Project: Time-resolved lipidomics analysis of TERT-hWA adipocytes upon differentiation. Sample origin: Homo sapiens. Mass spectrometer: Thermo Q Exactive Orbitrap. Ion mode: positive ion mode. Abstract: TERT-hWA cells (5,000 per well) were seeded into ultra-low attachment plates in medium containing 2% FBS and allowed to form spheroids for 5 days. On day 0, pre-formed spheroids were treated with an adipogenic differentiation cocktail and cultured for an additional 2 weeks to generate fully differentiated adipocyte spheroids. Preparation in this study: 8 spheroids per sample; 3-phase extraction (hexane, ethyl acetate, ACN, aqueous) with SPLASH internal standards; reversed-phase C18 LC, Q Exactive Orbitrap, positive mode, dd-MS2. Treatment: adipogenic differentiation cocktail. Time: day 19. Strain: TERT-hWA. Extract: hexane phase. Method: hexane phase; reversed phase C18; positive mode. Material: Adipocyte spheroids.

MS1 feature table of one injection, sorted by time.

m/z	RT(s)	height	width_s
351.100	1133	1.3e5	35
801.639	1133	1.1e5	11
548.829	1133	9.9e4	43
350.987	1133	8.3e4	38
573.850	1133	8.1e4	40
641.839	1133	7.3e4	619
425.215	1133	7.2e4	32
267.158	1133	6.7e4	51
400.828	1133	5.9e4	30
269.136	1133	5.8e4	35
272.941	1133	4.7e4	35
255.059	1135	2.1e5	32
553.460	1135	1.6e5	27
317.115	1135	1.3e5	35
515.892	1135	1.3e5	59
559.518	1135	1.3e5	40
863.711	1135	1.3e5	19
943.716	1135	1.2e5	13
369.888	1135	1.2e5	54
325.221	1135	9.1e4	46
274.881	1135	8.2e4	40
567.322	1135	7.5e4	32
348.990	1135	7.4e4	27
372.136	1135	7.1e4	46
261.110	1135	6.9e4	40
265.180	1135	6.0e4	40
408.917	1135	5.8e4	38
606.788	1135	4.5e4	21
760.824	1138	1.5e5	54
309.204	1138	1.5e5	43
770.852	1138	1.3e5	479
251.000	1138	9.0e4	312
386.152	1138	8.3e4	780
446.888	1138	6.2e4	57
288.180	1138	6.2e4	48
274.201	1138	5.5e4	38
536.803	1138	5.3e4	32
464.374	1141	1.8e5	315
324.275	1141	1.6e5	1052
754.693	1141	1.2e5	40
